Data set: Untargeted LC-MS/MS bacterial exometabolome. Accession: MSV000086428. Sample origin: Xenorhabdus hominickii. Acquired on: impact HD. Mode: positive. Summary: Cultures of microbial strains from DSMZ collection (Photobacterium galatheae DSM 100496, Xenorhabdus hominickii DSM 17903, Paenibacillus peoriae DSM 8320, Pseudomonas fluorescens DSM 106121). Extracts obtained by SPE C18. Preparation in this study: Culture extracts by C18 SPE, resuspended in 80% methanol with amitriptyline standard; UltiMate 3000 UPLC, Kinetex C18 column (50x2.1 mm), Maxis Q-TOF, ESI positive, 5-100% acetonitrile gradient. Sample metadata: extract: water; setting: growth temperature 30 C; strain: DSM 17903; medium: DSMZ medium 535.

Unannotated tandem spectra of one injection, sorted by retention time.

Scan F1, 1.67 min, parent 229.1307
dominant (above 20% of base peak): 70.013, 86.049, 116.029 | minor (below 5%): 212.012

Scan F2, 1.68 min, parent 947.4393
dominant (above 20% of base peak): 603.299, 713.314, 731.325, 732.329, 947.438 | intermediate (5-20%): 187.079, 217.092, 369.164, 387.178, 543.236, 604.302, 630.275, 695.303, 714.319

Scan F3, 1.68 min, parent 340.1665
dominant (above 20% of base peak): 70.013, 83.996, 102.011, 110.028, 130.012, 148.025, 155.058, 227.079, 241.106, 245.055, 258.136, 266.105, 286.134, 323.131

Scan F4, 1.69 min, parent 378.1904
dominant (above 20% of base peak): 116.029, 136.038 | intermediate (5-20%): 70.013, 72.029, 86.048, 137.042, 235.122, 279.114, 312.176 | minor (below 5%): 83.996, 119.008, 120.041, 153.069, 229.132

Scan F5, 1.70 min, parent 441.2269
dominant (above 20% of base peak): 70.013, 116.030, 147.041, 169.102, 197.100, 227.079, 244.107, 326.155 | intermediate (5-20%): 86.048, 130.012, 170.105, 173.097, 201.097, 230.089

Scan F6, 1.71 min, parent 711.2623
dominant (above 20% of base peak): 167.050, 296.106, 321.141, 344.169, 349.137, 413.194, 414.197, 478.189, 595.271 | intermediate (5-20%): 199.080, 227.078, 345.171, 613.280, 711.263

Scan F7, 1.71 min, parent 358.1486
dominant (above 20% of base peak): 83.996, 86.049, 134.007, 197.101 | intermediate (5-20%): 70.012, 102.010, 110.028, 116.029, 129.028, 129.063, 163.043, 181.068, 209.068, 227.079

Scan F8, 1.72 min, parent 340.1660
dominant (above 20% of base peak): 83.996, 102.011, 110.028, 130.011, 148.025, 155.059, 227.079, 241.107, 244.107, 258.135, 266.105, 286.133, 288.091, 323.131

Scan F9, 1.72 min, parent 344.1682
dominant (above 20% of base peak): 72.030, 84.033, 86.049, 110.028, 116.029, 129.064, 130.048, 147.077, 173.097, 183.083, 201.095, 227.081, 229.095, 262.120

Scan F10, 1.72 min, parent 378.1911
dominant (above 20% of base peak): 116.029, 136.038 | intermediate (5-20%): 70.013, 83.996, 137.042, 235.121, 312.175 | minor (below 5%): 72.030, 86.048, 153.069, 197.100, 229.131, 279.116

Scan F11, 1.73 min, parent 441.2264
dominant (above 20% of base peak): 70.013, 116.030, 147.040, 169.102, 197.100, 227.078, 244.107, 326.155 | intermediate (5-20%): 86.049, 130.011, 170.105, 173.098, 201.096, 230.089

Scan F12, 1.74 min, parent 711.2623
dominant (above 20% of base peak): 167.049, 227.078, 296.106, 321.140, 344.168, 349.138, 413.194, 414.198, 478.188, 595.272, 613.282, 711.266 | intermediate (5-20%): 199.079, 345.174

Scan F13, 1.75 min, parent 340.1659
dominant (above 20% of base peak): 70.013, 83.996, 102.010, 110.029, 130.011, 148.024, 155.058, 227.078, 241.106, 258.136, 266.105, 286.132, 305.120, 323.131

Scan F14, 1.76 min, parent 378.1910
dominant (above 20% of base peak): 116.029, 136.038 | intermediate (5-20%): 72.029, 137.042, 235.122, 312.177 | minor (below 5%): 70.013, 83.996, 86.049, 122.031, 129.063, 153.067, 229.131, 279.119

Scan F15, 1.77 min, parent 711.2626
dominant (above 20% of base peak): 167.050, 227.078, 296.106, 321.141, 344.169, 413.195, 414.199, 478.189, 595.272, 613.281 | intermediate (5-20%): 229.093, 349.138, 596.276, 711.266

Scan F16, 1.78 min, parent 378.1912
dominant (above 20% of base peak): 116.030, 136.038 | intermediate (5-20%): 70.013, 137.042, 235.123, 279.115, 312.177 | minor (below 5%): 72.029, 83.995, 86.048, 110.029, 153.068, 181.030, 181.068

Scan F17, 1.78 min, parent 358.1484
dominant (above 20% of base peak): 70.013, 83.996, 86.048, 129.063, 134.008, 181.067, 197.101 | intermediate (5-20%): 102.011, 110.030, 116.029, 131.080, 163.042, 199.082, 227.077

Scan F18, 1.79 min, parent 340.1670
dominant (above 20% of base peak): 83.996, 102.010, 110.029, 130.011, 148.025, 155.058, 227.079, 241.106, 244.107, 258.135, 266.104, 286.133, 305.118, 323.130

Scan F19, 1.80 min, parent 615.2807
dominant (above 20% of base peak): 247.089, 615.282 | intermediate (5-20%): 70.013, 129.064, 150.023, 209.066, 222.099, 240.112, 248.092, 351.153, 369.165 | minor (below 5%): 249.086, 286.121, 370.168

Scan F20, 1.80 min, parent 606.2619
dominant (above 20% of base peak): 203.076, 217.057, 231.074, 243.111, 245.055, 346.111, 376.161, 475.162 | intermediate (5-20%): 102.011, 140.033, 185.063, 199.044, 230.090, 606.265

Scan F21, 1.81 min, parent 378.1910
dominant (above 20% of base peak): 116.030, 136.038 | intermediate (5-20%): 70.013, 72.029, 137.041, 235.122, 312.176 | minor (below 5%): 83.996, 153.067, 155.048, 198.103, 229.132, 239.115, 279.117

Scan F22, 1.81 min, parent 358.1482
dominant (above 20% of base peak): 70.013, 83.996, 86.048, 110.029, 116.030, 129.064, 134.007, 181.068, 197.100 | intermediate (5-20%): 87.992, 131.080, 163.043, 226.095, 229.131

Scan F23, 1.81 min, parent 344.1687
dominant (above 20% of base peak): 72.029, 83.996, 84.032, 86.048, 110.029, 116.030, 129.063, 130.048, 147.076, 173.098, 183.083, 201.095, 227.080, 262.121

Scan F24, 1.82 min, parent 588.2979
dominant (above 20% of base peak): 187.079, 202.055, 285.101, 286.088, 303.113, 384.178 | intermediate (5-20%): 102.011, 188.081, 203.039, 229.094, 257.102, 268.072, 304.103, 356.180

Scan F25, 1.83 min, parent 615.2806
dominant (above 20% of base peak): 247.089, 615.281 | intermediate (5-20%): 129.063, 150.023, 209.066, 222.099, 240.111, 248.092, 351.153, 369.165 | minor (below 5%): 70.013, 181.067, 249.087, 466.223

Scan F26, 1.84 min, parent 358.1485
dominant (above 20% of base peak): 70.013, 83.996, 86.049, 110.029, 116.029, 129.063, 181.067, 197.100 | intermediate (5-20%): 87.992, 102.012, 104.990, 163.042, 199.079, 229.131

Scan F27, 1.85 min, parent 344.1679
dominant (above 20% of base peak): 72.029, 84.033, 86.048, 102.010, 110.029, 116.030, 129.063, 130.047, 147.077, 173.098, 183.083, 201.095, 227.080, 262.119

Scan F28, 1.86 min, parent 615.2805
dominant (above 20% of base peak): 247.089, 615.281 | intermediate (5-20%): 129.063, 150.023, 181.067, 209.066, 222.099, 240.112, 248.092, 286.122, 351.154, 369.165 | minor (below 5%): 70.013, 249.087

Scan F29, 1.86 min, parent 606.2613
dominant (above 20% of base peak): 203.075, 217.057, 230.091, 231.074, 243.112, 245.054, 346.112, 475.162 | intermediate (5-20%): 102.010, 140.034, 185.063, 199.043, 328.100, 376.159

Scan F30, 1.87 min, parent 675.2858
dominant (above 20% of base peak): 245.055, 332.132 | intermediate (5-20%): 157.064, 185.062, 217.055, 227.042, 235.069, 244.107, 302.119, 314.121, 333.135 | minor (below 5%): 70.013, 199.044, 344.133

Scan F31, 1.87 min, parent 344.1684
dominant (above 20% of base peak): 72.029, 84.032, 86.049, 102.010, 110.029, 116.029, 129.063, 130.047, 147.077, 173.098, 183.083, 201.096, 227.082, 262.119

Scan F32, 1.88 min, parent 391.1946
dominant (above 20% of base peak): 230.115, 307.148, 355.173 | intermediate (5-20%): 83.996, 86.048, 102.011, 116.029, 130.010, 164.075, 197.099, 212.102, 231.119, 244.106, 259.071

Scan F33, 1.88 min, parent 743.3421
dominant (above 20% of base peak): 129.063, 247.090, 479.218, 497.231, 498.235, 743.344 | intermediate (5-20%): 150.023, 195.083, 240.075, 240.111, 368.182, 469.234, 480.217, 499.241

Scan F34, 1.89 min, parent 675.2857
dominant (above 20% of base peak): 245.055, 332.131 | intermediate (5-20%): 157.064, 185.062, 217.056, 227.042, 235.069, 244.107, 302.118, 314.119, 333.134 | minor (below 5%): 70.012, 344.133, 431.207

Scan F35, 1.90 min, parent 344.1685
dominant (above 20% of base peak): 72.029, 84.032, 86.049, 102.011, 110.028, 116.029, 129.063, 130.048, 147.078, 173.098, 183.082, 201.097, 227.080, 262.120

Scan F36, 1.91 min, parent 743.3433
dominant (above 20% of base peak): 129.063, 247.089, 479.218, 497.231, 498.234, 743.343 | intermediate (5-20%): 150.021, 240.079, 240.111, 244.108, 351.154, 368.181, 469.235, 480.221

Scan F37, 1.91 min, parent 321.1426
dominant (above 20% of base peak): 110.029, 116.029, 129.063, 188.042 | intermediate (5-20%): 70.012, 83.995, 84.033, 146.025, 155.057, 159.059, 175.057, 184.077, 266.140, 272.115

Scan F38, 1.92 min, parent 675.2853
dominant (above 20% of base peak): 245.054, 332.131 | intermediate (5-20%): 157.063, 185.062, 217.056, 227.043, 235.068, 244.106, 302.118, 304.088, 322.098, 333.133, 435.191 | minor (below 5%): 431.204

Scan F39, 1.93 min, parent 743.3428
dominant (above 20% of base peak): 129.064, 247.090, 479.219, 497.231, 498.236, 743.343 | intermediate (5-20%): 150.024, 195.085, 240.110, 244.106, 368.181, 469.234, 480.220, 499.237

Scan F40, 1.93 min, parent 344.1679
dominant (above 20% of base peak): 72.029, 83.996, 84.032, 86.048, 87.992, 102.011, 116.029, 129.064, 147.078, 173.097, 183.083, 201.095, 227.080, 262.119

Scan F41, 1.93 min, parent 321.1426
dominant (above 20% of base peak): 110.029, 116.029, 129.063, 188.042, 266.141, 272.117 | intermediate (5-20%): 70.013, 83.996, 84.032, 86.048, 102.010, 104.009, 156.042, 159.058

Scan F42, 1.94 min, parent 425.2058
dominant (above 20% of base peak): 83.996, 102.011, 120.040, 129.064, 130.012, 136.039, 148.026, 230.125, 231.074, 241.059, 244.107, 245.090, 251.117, 259.070

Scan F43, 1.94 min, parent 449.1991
dominant (above 20% of base peak): 104.009, 116.029, 130.047, 141.029, 157.064, 159.057, 175.078, 185.062, 203.076, 247.090 | intermediate (5-20%): 86.048, 186.065, 205.074, 316.117

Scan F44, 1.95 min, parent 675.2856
dominant (above 20% of base peak): 185.062, 235.068, 245.055, 332.131 | intermediate (5-20%): 157.063, 217.056, 227.042, 244.107, 302.117, 304.088, 322.098, 333.135, 417.179, 435.192

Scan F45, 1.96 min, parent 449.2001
dominant (above 20% of base peak): 104.009, 116.029, 130.047, 141.029, 157.063, 175.077, 185.063, 203.075, 247.090 | intermediate (5-20%): 167.049, 170.029, 176.080, 205.073, 244.090

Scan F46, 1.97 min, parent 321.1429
dominant (above 20% of base peak): 110.028, 116.029, 129.064, 188.042, 272.114 | intermediate (5-20%): 70.013, 83.996, 84.032, 155.054, 156.042, 240.105, 244.148, 248.130, 266.142

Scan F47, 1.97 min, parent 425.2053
dominant (above 20% of base peak): 83.996, 86.048, 102.010, 120.040, 129.063, 130.012, 148.024, 230.125, 239.116, 241.060, 244.108, 245.089, 251.117, 259.072

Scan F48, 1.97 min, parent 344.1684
dominant (above 20% of base peak): 72.029, 84.033, 86.049, 87.992, 102.011, 110.030, 116.030, 129.064, 130.047, 173.098, 183.083, 201.097, 227.078, 262.119

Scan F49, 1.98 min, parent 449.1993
dominant (above 20% of base peak): 104.009, 116.030, 130.048, 141.029, 157.063, 175.076, 185.063, 203.076, 247.090 | intermediate (5-20%): 112.033, 159.056, 186.065, 205.073, 316.118

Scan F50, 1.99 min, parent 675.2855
dominant (above 20% of base peak): 235.068, 245.055, 332.131 | intermediate (5-20%): 157.064, 185.063, 217.056, 244.107, 304.088, 314.119, 322.100, 333.133, 407.194, 417.179, 435.192

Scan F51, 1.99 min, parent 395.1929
dominant (above 20% of base peak): 128.068, 230.114 | intermediate (5-20%): 86.049, 129.070, 162.044, 212.102, 213.098, 233.126, 275.141, 311.143 | minor (below 5%): 116.030, 156.036, 164.074, 229.131

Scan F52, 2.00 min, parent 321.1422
dominant (above 20% of base peak): 110.029, 116.029 | intermediate (5-20%): 70.013, 83.997, 84.032, 104.009, 120.040, 129.064, 155.059, 188.041, 240.109, 248.130, 266.142, 272.115

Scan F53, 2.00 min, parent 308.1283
dominant (above 20% of base peak): 83.996, 84.033, 129.064, 222.099, 240.110 | intermediate (5-20%): 70.013, 104.009, 132.994, 181.065, 195.084, 205.071, 209.065, 268.109, 286.122

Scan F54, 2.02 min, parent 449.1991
dominant (above 20% of base peak): 104.009, 116.029, 130.047, 141.029, 157.064, 175.077, 185.062, 203.075, 247.089 | intermediate (5-20%): 86.049, 173.098, 186.066, 205.073, 316.118

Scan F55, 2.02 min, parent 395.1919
dominant (above 20% of base peak): 128.068, 230.115 | intermediate (5-20%): 86.048, 129.070, 162.044, 213.098, 233.126, 275.141, 311.145 | minor (below 5%): 116.030, 164.075, 212.103, 229.131, 231.117

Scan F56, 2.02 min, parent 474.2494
dominant (above 20% of base peak): 86.048, 102.010, 110.028, 156.043, 166.055, 187.079, 201.096, 209.029, 212.066, 217.056, 229.095, 245.055, 246.123, 294.128

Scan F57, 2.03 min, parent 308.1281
dominant (above 20% of base peak): 70.013, 84.033, 129.063, 222.099, 240.112, 286.119 | intermediate (5-20%): 83.996, 102.011, 104.010, 132.994, 139.051, 195.084, 205.069, 209.066

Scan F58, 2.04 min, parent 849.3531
dominant (above 20% of base peak): 229.130, 231.073, 242.128, 245.055, 262.083, 346.112, 358.148, 375.177, 475.162, 560.254, 588.252, 615.283, 716.311, 849.356

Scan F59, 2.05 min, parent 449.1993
dominant (above 20% of base peak): 104.009, 116.030, 130.047, 141.029, 157.064, 173.098, 175.076, 185.063, 203.075, 247.089 | intermediate (5-20%): 86.048, 197.101, 205.075, 316.118

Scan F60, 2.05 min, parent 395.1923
dominant (above 20% of base peak): 128.068, 230.115 | intermediate (5-20%): 86.049, 129.069, 213.098, 231.120, 275.141, 311.143 | minor (below 5%): 120.024, 162.043, 164.074, 212.103, 229.132, 233.126

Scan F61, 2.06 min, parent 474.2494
dominant (above 20% of base peak): 72.029, 102.011, 110.029, 156.043, 187.079, 201.096, 209.029, 212.066, 217.057, 229.094, 245.055, 246.123, 294.127, 344.132

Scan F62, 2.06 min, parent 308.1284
dominant (above 20% of base peak): 84.033, 129.064, 222.099, 240.112 | intermediate (5-20%): 70.013, 83.996, 104.010, 132.995, 150.024, 181.066, 195.086, 205.070, 209.064, 286.121

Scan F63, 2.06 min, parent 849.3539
dominant (above 20% of base peak): 229.130, 231.074, 245.054, 262.082, 346.111, 358.150, 375.175, 475.161, 476.165, 560.252, 588.248, 615.280, 716.314, 849.350

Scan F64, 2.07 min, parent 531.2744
dominant (above 20% of base peak): 86.049, 129.064, 130.011, 147.041, 171.082, 244.070, 244.106, 245.055, 262.083 | intermediate (5-20%): 72.029, 227.041, 361.160, 385.198, 531.277

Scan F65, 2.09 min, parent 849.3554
dominant (above 20% of base peak): 229.130, 231.074, 245.054, 247.089, 262.083, 346.112, 358.148, 375.178, 475.162, 570.239, 588.250, 615.280, 716.314, 849.354

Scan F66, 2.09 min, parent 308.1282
dominant (above 20% of base peak): 84.033, 129.063, 222.099, 240.111 | intermediate (5-20%): 70.013, 83.996, 104.009, 132.993, 139.049, 181.067, 195.085, 205.070, 209.065, 286.123

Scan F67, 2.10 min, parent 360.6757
dominant (above 20% of base peak): 70.013, 84.032, 86.048, 110.029, 116.029, 129.063, 156.042, 176.088 | intermediate (5-20%): 166.029, 199.080, 226.094, 235.095, 251.128, 289.141

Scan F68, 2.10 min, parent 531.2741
dominant (above 20% of base peak): 129.063, 130.011, 147.041, 171.081, 244.072, 244.107, 245.055, 262.084 | intermediate (5-20%): 86.049, 133.022, 227.043, 263.084, 361.161, 531.272

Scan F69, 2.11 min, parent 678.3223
dominant (above 20% of base peak): 185.062, 235.063, 244.107, 245.054, 304.088, 322.100, 332.131, 333.135, 407.194, 417.179, 435.191, 678.323 | intermediate (5-20%): 147.041, 389.183

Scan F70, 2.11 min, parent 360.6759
dominant (above 20% of base peak): 70.013, 83.996, 84.033, 86.049, 110.029, 116.030, 129.063, 156.043 | intermediate (5-20%): 176.088, 181.031, 226.095, 244.107, 289.141, 355.151

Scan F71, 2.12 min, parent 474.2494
dominant (above 20% of base peak): 86.050, 102.011, 156.043, 187.079, 201.096, 209.029, 212.066, 217.057, 229.094, 229.130, 245.056, 246.123, 294.127, 344.133

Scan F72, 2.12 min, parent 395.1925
dominant (above 20% of base peak): 128.068, 213.098, 230.115, 275.142 | intermediate (5-20%): 86.048, 116.030, 120.041, 129.068, 136.037, 157.099, 212.101, 233.124, 311.144 | minor (below 5%): 83.997

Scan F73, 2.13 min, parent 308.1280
dominant (above 20% of base peak): 70.013, 83.996, 84.033, 129.063, 181.068, 222.099, 240.112 | intermediate (5-20%): 104.009, 139.050, 150.023, 195.084, 205.070, 209.066, 286.121

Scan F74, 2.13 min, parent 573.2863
dominant (above 20% of base peak): 86.049, 187.078, 199.080, 227.078, 268.073 | intermediate (5-20%): 70.013, 215.113, 217.057, 228.083, 244.108, 286.086, 330.152, 340.173, 573.287

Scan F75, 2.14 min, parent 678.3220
dominant (above 20% of base peak): 185.062, 235.063, 244.107, 245.055, 304.088, 322.100, 332.131, 333.134, 407.196, 417.180, 435.190, 678.324 | intermediate (5-20%): 147.041, 389.183

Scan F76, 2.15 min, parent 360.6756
dominant (above 20% of base peak): 84.032, 110.029, 116.029, 129.064, 176.088, 226.095, 289.142 | intermediate (5-20%): 70.013, 86.048, 156.043, 166.029, 235.098, 251.129, 337.136

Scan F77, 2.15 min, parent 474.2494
dominant (above 20% of base peak): 72.030, 102.011, 132.064, 201.096, 212.066, 217.057, 229.095, 229.131, 243.111, 244.071, 245.055, 246.123, 294.128, 344.132

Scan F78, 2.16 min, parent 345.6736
dominant (above 20% of base peak): 84.032, 86.049, 110.029, 116.030, 129.064, 130.048, 134.006, 147.078, 173.098, 183.083, 200.112, 201.096, 227.083, 262.120

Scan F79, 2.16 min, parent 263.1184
dominant (above 20% of base peak): 116.030, 120.041 | intermediate (5-20%): 70.013, 91.007, 103.010, 110.029, 121.043, 175.056 | minor (below 5%): 83.995, 130.027, 136.038

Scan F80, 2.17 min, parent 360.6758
dominant (above 20% of base peak): 110.029, 116.029, 129.064, 176.088 | intermediate (5-20%): 70.013, 84.032, 86.049, 156.043, 166.028, 181.031, 226.094, 235.097, 251.129, 337.138

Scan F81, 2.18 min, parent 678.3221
dominant (above 20% of base peak): 185.063, 235.063, 244.107, 245.055, 304.087, 322.100, 332.132, 407.195, 417.180, 435.191, 678.323 | intermediate (5-20%): 331.148, 333.134, 389.183

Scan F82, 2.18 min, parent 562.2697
dominant (above 20% of base peak): 86.048, 173.097, 187.079, 187.115, 197.101, 201.096, 215.077, 215.114, 249.050, 296.180, 316.135, 348.128 | intermediate (5-20%): 72.030, 142.086

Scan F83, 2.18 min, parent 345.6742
dominant (above 20% of base peak): 84.032, 86.048, 110.029, 116.030, 129.064, 130.047, 134.007, 147.078, 173.098, 183.083, 200.113, 201.097, 227.084, 262.120

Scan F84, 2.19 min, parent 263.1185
dominant (above 20% of base peak): 116.029, 120.040 | intermediate (5-20%): 70.013, 103.010, 121.044 | minor (below 5%): 83.996, 91.008, 110.029

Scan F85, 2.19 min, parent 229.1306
dominant (above 20% of base peak): 70.014, 86.049, 116.030 | intermediate (5-20%): 84.034, 110.032, 117.032, 129.063 | minor (below 5%): 69.017, 83.995, 87.052, 121.028, 129.023, 145.979, 167.060

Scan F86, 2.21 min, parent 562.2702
dominant (above 20% of base peak): 86.048, 173.097, 187.115, 197.100, 201.096, 215.077, 215.114, 249.050, 296.180, 348.128 | intermediate (5-20%): 72.030, 142.086, 187.079, 316.136

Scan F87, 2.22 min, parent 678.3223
dominant (above 20% of base peak): 185.063, 235.062, 244.107, 245.055, 304.087, 322.100, 332.131, 407.194, 417.181, 435.192, 678.321 | intermediate (5-20%): 147.041, 331.146, 333.136

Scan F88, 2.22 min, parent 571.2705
dominant (above 20% of base peak): 187.078, 199.080, 227.080, 268.073, 286.085 | intermediate (5-20%): 70.013, 110.029, 188.082, 215.113, 240.075, 244.107, 258.087, 340.172, 367.148

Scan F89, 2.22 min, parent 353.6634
dominant (above 20% of base peak): 84.033, 86.049, 104.009, 127.048, 129.063, 130.048, 147.077, 175.059, 245.055, 260.177 | intermediate (5-20%): 201.096, 217.058, 233.072, 261.069

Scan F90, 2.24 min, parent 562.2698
dominant (above 20% of base peak): 86.048, 173.097, 187.078, 187.115, 197.101, 201.096, 215.077, 215.114, 249.050, 296.181, 316.135, 348.127 | intermediate (5-20%): 72.029, 142.087

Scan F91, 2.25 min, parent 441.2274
dominant (above 20% of base peak): 70.013, 116.029, 169.102, 197.101, 212.077, 227.079, 230.090, 244.107, 326.157 | intermediate (5-20%): 110.028, 147.041, 170.105, 213.062, 327.154
